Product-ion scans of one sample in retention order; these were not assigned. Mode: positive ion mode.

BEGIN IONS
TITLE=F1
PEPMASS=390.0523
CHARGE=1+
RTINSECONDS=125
263.0430 42
280.0034 44
289.0584 75
303.0422 71
321.0272 114
349.0253 607
367.0359 999
END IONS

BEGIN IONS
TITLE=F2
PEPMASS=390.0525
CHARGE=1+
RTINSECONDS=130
280.0034 48
289.0582 75
303.0366 64
321.0262 128
349.0251 665
367.0360 999
END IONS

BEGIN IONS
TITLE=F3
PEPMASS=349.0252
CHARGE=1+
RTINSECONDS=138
123.0393 49
125.0177 41
238.0081 59
248.9262 47
261.0265 53
263.0421 113
277.0596 50
280.0024 210
282.0192 78
289.0580 245
301.0964 58
303.0363 284
321.0278 464
349.0256 999
END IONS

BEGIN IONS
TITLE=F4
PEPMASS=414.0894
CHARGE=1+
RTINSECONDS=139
349.0252 487
367.0359 999
369.0316 213
END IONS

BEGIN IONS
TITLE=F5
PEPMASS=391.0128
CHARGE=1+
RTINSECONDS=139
82.1120 8
121.0646 9
141.9582 9
149.0230 75
167.0346 9
207.9285 9
226.9985 10
349.0276 9
350.0278 49
367.0341 13
368.0387 154
391.0136 999
END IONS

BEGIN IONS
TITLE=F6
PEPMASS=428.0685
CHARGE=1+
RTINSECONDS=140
321.0297 50
349.0250 482
367.0357 999
369.0316 147
END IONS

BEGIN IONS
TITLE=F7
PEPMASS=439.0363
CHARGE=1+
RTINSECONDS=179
120.0443 25
190.0319 275
268.0215 66
303.0368 34
324.0261 29
326.0433 51
351.0383 87
369.0481 251
391.0150 29
393.0356 31
403.0140 23
409.0271 38
421.0252 535
439.0358 999
END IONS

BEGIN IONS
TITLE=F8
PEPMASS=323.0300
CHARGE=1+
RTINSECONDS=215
277.0288 477
305.0236 522
323.0344 999
END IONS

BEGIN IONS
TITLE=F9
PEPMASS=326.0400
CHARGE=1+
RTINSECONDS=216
128.0531 79
279.0262 58
280.0290 832
308.0240 999
END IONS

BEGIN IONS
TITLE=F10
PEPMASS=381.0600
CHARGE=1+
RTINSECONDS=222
323.0112 39
324.0210 357
339.0448 790
381.0551 999
END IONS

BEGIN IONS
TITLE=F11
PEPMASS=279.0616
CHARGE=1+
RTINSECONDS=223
100.0215 398
101.0252 139
137.0595 89
165.0909 149
181.0510 57
221.1535 149
249.1846 999
END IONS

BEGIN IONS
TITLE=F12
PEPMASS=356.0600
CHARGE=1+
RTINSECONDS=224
120.0444 44
142.0317 43
166.0292 91
190.0319 999
320.0851 45
356.0618 898
END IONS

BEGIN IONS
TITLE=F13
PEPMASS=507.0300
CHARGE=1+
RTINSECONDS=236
100.0215 999
143.0854 106
380.0248 63
422.0201 55
434.0355 95
463.0619 123
466.0079 107
507.0337 694
END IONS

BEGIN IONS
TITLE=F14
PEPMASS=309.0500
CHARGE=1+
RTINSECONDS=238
251.0134 338
277.0288 999
END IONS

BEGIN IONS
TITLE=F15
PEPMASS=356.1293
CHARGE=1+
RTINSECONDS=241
111.9828 93
220.0455 58
267.1352 999
297.0562 71
315.1544 64
356.1278 247
END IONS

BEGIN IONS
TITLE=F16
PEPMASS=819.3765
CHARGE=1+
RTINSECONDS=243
281.0839 100
299.0947 999
317.1055 289
331.0844 67
523.2144 104
END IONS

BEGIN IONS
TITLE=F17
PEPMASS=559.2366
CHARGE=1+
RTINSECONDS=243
281.0841 100
299.0947 999
306.1696 56
313.0734 58
317.1055 275
322.1109 40
331.0846 100
357.2171 119
END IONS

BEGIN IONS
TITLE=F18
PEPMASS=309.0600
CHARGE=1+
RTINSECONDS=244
251.0134 360
277.0288 999
END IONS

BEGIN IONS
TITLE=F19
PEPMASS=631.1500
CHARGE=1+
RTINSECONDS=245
79.0700 42
282.9102 48
389.0178 999
613.1359 548
631.1459 303
END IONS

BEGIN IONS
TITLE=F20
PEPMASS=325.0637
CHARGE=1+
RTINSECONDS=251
75.0443 63
128.0526 116
146.0267 59
172.0424 116
190.0319 96
278.0002 130
293.0236 999
END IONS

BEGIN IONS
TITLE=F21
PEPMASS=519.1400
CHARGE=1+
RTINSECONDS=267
91.0542 31
207.1021 70
225.1121 177
250.0058 55
251.0138 70
251.1275 89
279.0080 551
519.1445 999
END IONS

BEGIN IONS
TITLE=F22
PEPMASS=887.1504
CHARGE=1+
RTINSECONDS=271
230.0240 202
248.0339 121
317.0381 97
455.0700 999
END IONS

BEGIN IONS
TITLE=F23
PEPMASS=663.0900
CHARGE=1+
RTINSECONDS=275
102.0371 43
111.0915 271
121.0285 70
128.0527 54
145.0791 87
146.0266 181
174.0549 47
176.0702 75
189.0691 177
208.0428 54
210.0579 234
231.1121 49
275.0131 62
299.0871 68
303.0072 75
309.0896 54
321.0189 999
355.0074 179
END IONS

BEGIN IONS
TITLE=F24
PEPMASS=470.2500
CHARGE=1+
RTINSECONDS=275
186.2213 40
190.1225 337
225.0673 402
228.1750 172
230.1541 83
246.1841 26
268.2058 56
414.1826 631
414.2377 29
452.2336 234
470.2450 999
END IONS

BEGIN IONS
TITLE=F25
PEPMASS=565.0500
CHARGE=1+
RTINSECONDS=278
121.0283 229
278.0242 999
292.9696 177
309.9964 574
398.0452 559
430.0172 690
END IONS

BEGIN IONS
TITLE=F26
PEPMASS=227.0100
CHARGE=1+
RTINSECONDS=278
156.0680 544
164.0260 88
191.0368 999
192.0446 326
227.0136 497
END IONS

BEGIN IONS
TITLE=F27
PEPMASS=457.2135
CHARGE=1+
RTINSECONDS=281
134.0595 41
161.0708 108
175.0861 64
190.0319 687
207.0582 35
324.0217 146
338.0363 43
350.0371 38
365.0607 768
426.2093 463
429.2196 212
439.0963 203
457.2138 999
END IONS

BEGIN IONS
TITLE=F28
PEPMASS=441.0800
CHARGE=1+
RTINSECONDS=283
186.2215 191
205.0346 72
212.2370 83
213.2399 106
231.0504 56
287.1118 22
305.0464 57
340.0166 539
423.0654 85
441.0764 999
END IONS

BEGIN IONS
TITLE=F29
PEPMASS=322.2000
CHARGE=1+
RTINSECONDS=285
154.0837 483
191.1041 49
209.1147 244
322.1985 999
END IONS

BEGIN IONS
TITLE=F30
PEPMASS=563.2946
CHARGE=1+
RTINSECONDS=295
143.0852 22
155.0856 20
179.0861 67
180.0940 22
181.1017 18
193.1004 138
195.1166 128
217.0438 62
222.0219 248
239.1066 44
243.0995 19
245.0389 58
276.2303 19
283.1322 20
285.1469 19
291.0430 283
301.1407 121
319.1519 51
323.0151 79
519.2710 21
527.2808 18
545.2869 451
545.3692 21
563.2984 999
END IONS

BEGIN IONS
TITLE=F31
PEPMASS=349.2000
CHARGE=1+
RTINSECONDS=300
80.0234 79
110.0338 186
123.0415 57
162.1358 32
180.1119 163
181.1195 35
191.0675 123
192.0755 656
195.0991 33
218.1620 45
317.1716 30
349.1985 999
END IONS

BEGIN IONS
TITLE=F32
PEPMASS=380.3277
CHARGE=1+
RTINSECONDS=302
100.8999 20
113.8470 20
178.0316 175
181.0642 37
206.0273 176
227.0700 26
243.0475 34
380.3263 999
END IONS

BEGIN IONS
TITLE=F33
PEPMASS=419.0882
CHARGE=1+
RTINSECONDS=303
115.0751 17
120.0441 51
137.0052 15
139.0010 77
167.0853 107
180.0272 21
208.0428 94
209.0455 86
210.0369 244
211.0413 71
212.0430 58
238.9958 24
252.0013 16
265.0097 76
289.0085 339
301.0101 26
307.0180 73
320.9984 27
333.9883 226
401.1064 22
419.0881 999
END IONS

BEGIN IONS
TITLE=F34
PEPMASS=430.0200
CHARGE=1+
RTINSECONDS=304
88.0013 30
137.0057 41
178.0320 254
197.9854 40
217.0160 61
218.0250 54
220.0027 38
230.0475 42
242.0258 40
247.0092 280
271.1260 35
275.0047 49
310.9796 149
311.2956 232
331.0762 150
351.0361 69
366.0462 555
384.0567 36
394.0408 529
430.0177 999
END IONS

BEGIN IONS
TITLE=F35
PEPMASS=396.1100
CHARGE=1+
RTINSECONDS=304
120.0445 30
137.0054 70
160.0520 11
173.0595 34
175.0628 13
176.0705 16
193.0310 11
231.1382 11
244.1460 37
252.0028 20
253.0060 27
260.1645 29
266.0150 14
277.0193 139
277.1255 26
336.0922 29
362.1758 22
363.0826 11
364.0871 218
378.1383 11
396.1131 999
END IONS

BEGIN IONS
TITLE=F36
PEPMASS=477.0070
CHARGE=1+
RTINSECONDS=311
181.1003 62
191.0361 67
191.1327 60
204.1077 54
214.7675 56
227.0137 208
239.1998 68
269.0098 60
285.9641 87
289.1812 76
320.1907 72
338.2512 62
357.1368 99
407.8831 58
412.9888 92
430.9990 999
440.9801 181
441.1932 79
458.9933 950
459.1980 480
477.0057 584
END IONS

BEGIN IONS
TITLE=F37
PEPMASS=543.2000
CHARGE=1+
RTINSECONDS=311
203.1431 107
219.1742 999
543.1959 449
END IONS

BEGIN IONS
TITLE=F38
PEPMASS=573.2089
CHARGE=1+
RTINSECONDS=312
173.0707 211
176.0158 78
217.0428 43
221.0377 41
222.0218 999
237.0579 48
245.0374 68
291.0428 252
291.0791 268
323.0163 49
527.1674 154
END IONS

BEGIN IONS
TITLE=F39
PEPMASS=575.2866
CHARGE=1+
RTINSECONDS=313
183.1662 22
222.0218 180
223.0251 44
224.0176 125
257.1515 37
265.1197 112
292.0475 29
293.0395 29
297.1463 170
301.1414 186
308.8687 27
455.3314 147
529.1646 50
575.2844 999
END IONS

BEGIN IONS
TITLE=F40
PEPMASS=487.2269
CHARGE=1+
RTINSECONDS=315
230.0270 866
250.9947 172
356.1314 999
469.0498 76
END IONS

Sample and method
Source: Pseudomonas
Mass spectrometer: Q Exactive
Preparation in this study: Crude Pseudomonas extract fractionated by SPE (20-100%) and numbered chromatographic fractions; LC-MS/MS on a Q Exactive.
Sample: fraction: 11
Study: Fractions Pseudomonas
MassIVE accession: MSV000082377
